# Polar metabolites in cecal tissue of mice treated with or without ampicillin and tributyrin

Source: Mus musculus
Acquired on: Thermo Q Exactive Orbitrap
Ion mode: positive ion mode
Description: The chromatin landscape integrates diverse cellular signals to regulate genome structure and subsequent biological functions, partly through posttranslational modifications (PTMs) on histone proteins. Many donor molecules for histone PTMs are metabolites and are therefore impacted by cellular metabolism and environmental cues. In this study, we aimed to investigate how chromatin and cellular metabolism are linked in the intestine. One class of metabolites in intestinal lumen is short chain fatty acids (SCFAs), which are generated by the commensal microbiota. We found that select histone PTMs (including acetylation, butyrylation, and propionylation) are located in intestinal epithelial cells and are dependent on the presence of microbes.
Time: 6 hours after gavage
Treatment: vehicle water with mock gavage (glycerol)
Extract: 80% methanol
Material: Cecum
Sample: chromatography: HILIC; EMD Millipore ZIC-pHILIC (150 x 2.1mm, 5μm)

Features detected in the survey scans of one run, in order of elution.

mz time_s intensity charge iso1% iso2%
74.060 164 2.1e5 - - -
144.982 164 2.1e5 - - -
311.222 164 2.0e5 1 19 -
317.269 164 1.9e5 1 20 -
188.164 164 1.8e5 - - -
299.258 164 1.6e5 - - -
126.091 164 1.5e5 - - -
304.158 164 1.4e5 - - -
370.258 164 1.2e5 - - -
212.164 164 1.1e5 - - -
286.147 164 1.1e5 - - -
167.107 164 1.0e5 - - -
281.247 164 9.3e4 - - -
146.980 164 7.4e4 - - -
243.207 164 6.8e4 - - -
134.063 164 6.2e4 - - -
355.248 164 6.1e4 - - -
163.123 164 6.1e4 - - -
265.180 164 6.0e4 - - -
111.044 164 5.8e4 - - -
538.350 164 5.6e5 - - -
585.270 164 4.3e5 - - -
814.685 164 3.6e5 - - -
562.350 164 3.0e5 - - -
620.392 164 2.7e5 - - -
634.407 164 1.9e5 - - -
385.212 166 5.7e5 1 23 -
300.290 166 3.4e5 1 20 -
196.097 166 3.0e5 - - -
192.048 166 1.6e5 - - -
139.112 166 1.6e5 - - -
418.265 166 1.4e5 - - -
246.243 166 1.4e5 - - -
158.081 166 1.4e5 - - -
143.082 166 1.4e5 - - -
88.112 166 1.3e5 - - -
144.102 166 1.2e5 - - -
185.117 166 8.4e4 - - -
210.087 166 7.7e4 - - -
406.295 166 7.6e4 - - -
225.133 166 6.4e4 - - -
296.170 166 6.3e4 - - -
606.448 166 6.6e5 1 28 -
440.373 166 5.8e5 - - -
594.449 166 4.1e5 - - -
580.360 166 3.9e5 - - -
609.468 166 3.2e5 - - -
462.290 166 3.1e5 - - -
447.310 166 2.8e5 - - -
604.433 166 2.1e5 - - -
609.394 166 1.9e5 - - -
204.105 167 4.4e5 - - -
230.248 167 4.3e5 - - -
122.027 167 2.0e5 - - -
374.239 167 1.8e5 - - -
353.232 167 1.3e5 - - -
174.149 167 1.3e5 - - -
262.238 167 1.1e5 - - -
134.060 167 1.1e5 - - -
117.102 167 7.3e4 - - -
272.222 167 6.8e4 - - -
578.417 168 6.8e5 - - -
592.469 168 4.8e5 - - -
464.386 168 4.5e5 - - -
422.326 169 5.1e5 1 30 -
414.358 169 3.5e5 1 24 -
331.205 169 2.3e5 1 16 -
321.227 169 1.5e5 - - -
177.112 169 1.5e5 - - -
412.342 169 1.1e5 - - -
536.371 170 5.8e5 - - -
722.588 170 4.9e5 - - -
370.295 171 7.0e5 1 21 -
89.060 171 7.0e5 - - -
396.311 171 6.2e5 1 21 -
106.065 171 5.6e5 - - -
344.279 171 5.2e5 1 19 -
133.086 171 5.2e5 - - -
386.326 171 3.8e5 1 27 -
200.145 171 3.8e5 1 11 -
416.337 171 2.5e5 1 27 -
343.295 171 2.3e5 - - -
368.279 171 2.3e5 - - -
342.264 171 1.9e5 - - -
333.263 171 1.5e5 - - -
172.097 171 1.3e5 - - -
107.070 171 1.2e5 - - -
358.295 171 1.2e5 - - -
313.185 171 1.2e5 - - -
414.321 171 1.1e5 - - -
330.212 171 1.1e5 - - -
160.133 171 1.1e5 - - -
371.327 171 1.0e5 - - -
85.027 171 1.0e5 - - -
85.028 171 9.2e4 - - -
126.022 171 8.7e4 - - -
199.149 171 7.5e4 - - -
166.053 171 6.2e4 - - -
155.118 171 6.1e4 - - -
132.011 171 5.6e4 - - -
293.161 171 5.5e4 - - -
264.127 171 5.4e4 - - -
694.464 171 5.7e5 - - -
504.308 171 5.6e5 - - -
574.278 171 5.5e5 - - -
470.384 171 4.5e5 - - -
506.323 171 3.3e5 - - -
239.139 173 6.5e5 1 16 -
181.026 173 5.5e5 - - -
288.217 173 4.8e5 - - -
426.321 173 4.7e5 1 25 -
330.264 173 4.5e5 1 18 -
130.086 173 4.4e5 - - -
373.274 173 4.4e5 1 22 -
226.180 173 4.2e5 1 14 -
168.113 173 2.8e5 - - -
316.248 173 2.7e5 - - -
206.139 173 2.1e5 - - -
258.243 173 2.1e5 - - -
314.232 173 2.0e5 - - -
236.095 173 1.9e5 - - -
299.149 173 1.9e5 - - -
235.108 173 1.9e5 - - -
362.254 173 1.9e5 - - -
208.154 173 1.6e5 - - -
355.263 173 1.6e5 - - -
230.175 173 1.5e5 - - -
350.163 173 1.5e5 - - -
326.378 173 1.5e5 - - -
375.289 173 1.4e5 - - -
124.087 173 1.4e5 - - -
407.279 173 1.3e5 - - -
218.085 173 1.3e5 - - -
346.259 173 1.3e5 - - -
247.167 173 1.3e5 - - -
216.159 173 1.3e5 - - -
198.149 173 1.2e5 - - -
329.232 173 1.2e5 - - -
348.274 173 1.1e5 - - -
389.268 173 1.1e5 - - -
303.170 173 1.1e5 - - -
231.170 173 1.1e5 - - -
206.085 173 1.0e5 - - -
388.305 173 1.0e5 - - -
269.159 173 1.0e5 - - -
314.181 173 1.0e5 - - -
302.196 173 9.8e4 - - -
227.128 173 9.5e4 - - -
331.248 173 8.5e4 - - -
302.233 173 8.2e4 - - -
386.290 173 8.1e4 - - -
165.076 173 7.4e4 - - -
227.175 173 7.3e4 - - -
249.170 173 7.3e4 - - -
245.138 173 7.2e4 - - -
286.201 173 6.9e4 - - -
327.217 173 6.8e4 - - -
180.102 173 6.3e4 - - -
425.309 173 6.2e4 - - -
339.268 173 6.1e4 - - -
332.243 173 6.1e4 - - -
275.143 173 6.0e4 - - -
347.243 173 5.8e4 - - -
183.113 173 5.6e4 - - -
538.422 173 6.9e5 - - -
440.314 173 6.7e5 1 33 -
452.277 173 6.2e5 - - -
638.402 173 5.7e5 - - -
566.453 173 5.4e5 - - -
536.335 173 5.1e5 - - -
573.303 173 4.8e5 - - -
555.291 173 3.7e5 - - -
552.329 173 3.6e5 - - -
192.069 175 2.8e5 - - -
258.170 175 8.2e4 - - -
228.123 175 7.3e4 - - -
360.362 175 5.9e4 - - -
692.342 175 5.5e5 - - -
627.534 175 4.0e5 - - -
837.546 175 4.0e5 - - -
838.555 175 3.4e5 - - -
757.621 175 2.6e5 - - -
481.400 175 2.0e5 - - -
202.180 176 3.5e5 1 10 -
763.593 177 6.0e5 - - -
745.556 177 6.0e5 - - -
764.521 177 4.9e5 1 35 -
772.619 177 4.9e5 1 40 21
771.608 177 4.5e5 - - -
791.562 177 3.9e5 - - -
534.295 177 3.6e5 - - -
814.627 177 3.5e5 - - -
793.592 177 3.5e5 - - -
813.547 177 3.0e5 - - -
562.329 177 2.9e5 - - -
740.521 177 2.8e5 - - -
736.575 177 2.6e5 - - -
707.540 177 2.4e5 - - -
332.331 178 1.9e5 1 29 -
170.117 178 1.6e5 - - -
150.058 178 1.3e5 - - -
188.128 178 1.2e5 - - -
204.123 178 7.7e4 - - -
310.147 178 6.5e4 - - -
248.114 178 6.4e4 - - -
304.212 178 6.2e4 - - -
58.065 178 5.5e4 - - -
812.668 178 3.6e5 - - -
770.566 178 3.2e5 - - -
775.602 178 3.2e5 - - -
718.573 178 2.8e5 - - -
833.587 178 2.8e5 - - -
774.540 178 2.5e5 - - -
818.606 178 2.1e5 - - -
785.650 178 2.0e5 - - -
797.588 178 2.0e5 - - -
778.573 178 1.9e5 - - -
793.556 178 1.4e5 - - -
822.598 178 1.1e5 - - -
717.525 178 9.0e4 - - -
190.107 180 4.8e5 - - -
101.071 180 1.7e5 - - -
298.097 180 1.1e5 - - -
161.092 180 6.9e4 - - -
154.086 180 5.4e4 - - -
753.561 180 3.4e5 1 53 -
754.536 180 3.1e5 1 42 -
830.568 180 3.0e5 - - -
804.552 180 2.5e5 1 52 -
764.557 180 2.0e5 - - -
700.527 180 1.6e5 - - -
777.559 180 1.4e5 - - -
840.640 180 1.4e5 - - -
797.623 180 1.4e5 - - -
862.630 180 1.1e5 1 53 -
702.539 180 1.1e5 - - -
772.528 180 1.0e5 - - -
194.084 182 6.3e5 1 8 -
284.331 182 1.3e5 - - -
95.060 182 8.9e4 - - -
749.530 182 3.9e5 - - -
654.331 182 2.7e5 - - -
767.540 182 1.9e5 - - -
820.620 182 1.8e5 - - -
603.534 182 8.7e4 - - -
779.576 182 7.2e4 - - -
651.442 182 6.9e4 - - -
134.081 184 5.5e5 1 6 3
130.159 184 3.0e5 1 10 -
100.075 184 2.9e5 - - -
96.044 184 2.2e5 1 7 -
99.055 184 1.4e5 - - -
331.284 184 8.2e4 - - -
416.215 184 7.9e4 - - -
170.092 184 5.9e4 - - -
742.633 184 1.4e5 - - -
822.635 184 9.4e4 - - -
728.521 184 7.1e4 - - -
841.577 184 5.9e4 - - -
816.586 184 5.4e4 1 76 -
86.060 185 4.4e5 - - -
154.097 185 1.7e5 - - -
106.086 185 1.3e5 - - -
194.118 185 1.2e5 - - -
60.081 185 1.1e5 - - -
202.107 185 6.4e4 - - -
686.573 186 3.2e5 - - -
796.524 186 1.6e5 - - -
820.523 186 1.1e5 - - -
748.611 186 1.1e5 - - -
738.506 186 8.8e4 - - -
856.579 186 7.3e4 - - -
338.341 187 3.1e5 1 30 -
74.096 187 2.3e5 - - -
88.112 187 2.0e5 - - -
304.300 187 1.2e5 1 19 -
128.071 187 8.0e4 - - -
126.066 187 6.5e4 - - -
714.604 187 4.0e5 - - -
798.537 187 1.4e5 1 58 -
713.608 187 1.1e5 - - -
765.560 187 9.6e4 - - -
738.541 187 9.2e4 - - -
743.638 187 8.9e4 - - -
864.645 187 5.6e4 - - -
100.112 189 6.7e5 - - -
162.055 189 4.6e5 - - -
59.060 189 2.6e5 - - -
102.128 189 1.7e5 - - -
150.112 189 1.5e5 - - -
112.087 189 1.2e5 - - -
394.289 189 7.1e4 - - -
129.139 189 6.5e4 - - -
115.123 189 5.6e4 - - -
144.065 189 5.4e4 - - -
143.154 189 5.4e4 - - -
687.576 189 1.3e5 - - -
714.506 189 7.3e4 - - -
721.555 189 5.8e4 - - -
61.040 191 2.8e5 - - -
160.097 191 2.3e5 1 12 -
72.974 191 1.5e5 - - -
220.118 191 6.5e4 - - -
348.311 191 6.0e4 - - -
685.576 191 7.7e4 - - -
139.098 193 1.3e5 - - -
103.086 193 6.3e4 - - -
715.607 193 1.9e5 - - -
157.170 194 6.6e4 - - -
101.115 194 5.3e4 - - -
794.567 195 1.6e5 - - -
636.555 195 5.8e4 - - -
537.259 195 5.7e4 - - -
859.601 195 5.6e4 - - -
535.270 197 8.1e4 - - -
797.527 197 7.1e4 - - -
741.560 197 6.2e4 - - -
824.553 197 5.9e4 - - -
746.511 197 5.7e4 - - -
100.075 198 2.9e5 - - -
228.196 198 1.8e5 - - -
125.062 198 1.1e5 - - -
722.511 198 2.7e5 - - -
860.613 198 7.2e4 - - -
727.545 200 1.1e5 - - -
140.082 202 8.7e4 - - -
79.041 202 8.5e4 - - -
831.572 202 1.4e5 - - -
773.529 202 5.5e4 - - -
150.058 203 7.2e4 - - -
719.540 204 7.6e4 - - -
790.536 206 1.0e5 - - -
531.274 206 5.8e4 - - -
168.096 207 1.0e5 - - -
637.305 209 1.4e5 - - -
258.116 211 2.1e5 1 16 -
147.076 211 9.2e4 - - -
246.152 213 5.9e4 - - -
634.540 213 7.2e4 - - -
72.974 214 1.4e5 - - -
74.071 214 5.7e4 - - -
99.055 220 1.4e5 - - -
150.058 220 5.5e4 - - -
146.060 222 1.8e5 - - -
191.164 222 1.3e5 - - -
132.077 222 1.3e5 - - -
100.076 224 4.9e5 1 6 -
385.212 224 5.8e4 - - -
730.596 224 1.0e5 - - -
790.534 226 6.9e4 - - -
163.133 229 1.9e5 - - -
611.540 229 6.9e4 1 40 -
94.929 231 8.0e4 - - -
210.087 231 6.8e4 - - -
144.927 231 5.8e4 - - -
78.956 231 5.6e4 - - -
72.975 234 1.1e5 - - -
260.132 234 1.1e5 - - -
780.587 235 7.3e4 - - -
622.407 237 9.0e4 - - -
209.059 238 8.6e4 - - -
702.565 240 1.9e5 - - -
651.534 240 1.8e5 - - -
690.563 240 1.0e5 - - -
630.552 240 8.0e4 - - -
480.404 240 7.7e4 - - -
100.075 242 4.1e5 - - -
676.546 242 9.9e4 - - -
96.044 244 3.1e5 - - -
89.071 244 1.1e5 - - -
340.085 244 9.6e4 - - -
243.102 244 5.9e4 - - -
138.066 244 5.9e4 - - -
272.131 245 6.1e5 1 16 6
154.069 245 7.5e4 - - -
276.138 245 6.1e4 - - -
625.518 246 7.1e5 1 48 -
689.558 246 2.4e5 - - -
675.543 246 2.1e5 - - -
874.543 246 1.1e5 - - -
598.490 246 1.1e5 - - -
623.503 247 3.0e5 1 54 -
857.516 247 1.1e5 - - -
858.522 247 9.7e4 - - -
613.518 247 8.7e4 - - -
456.405 247 5.9e4 - - -
859.531 249 4.2e5 1 60 -
862.551 249 1.1e5 - - -
339.053 251 1.9e5 - - -
72.975 251 9.3e4 - - -
601.519 251 5.1e5 - - -
457.331 251 4.5e5 1 32 -
863.562 251 1.3e5 - - -
594.376 251 9.8e4 1 42 -
653.549 251 7.3e4 1 44 -
373.106 253 1.0e5 - - -
154.050 253 1.0e5 - - -
600.506 253 5.3e5 - - -
474.357 253 3.0e5 1 36 -
604.538 253 1.7e5 - - -
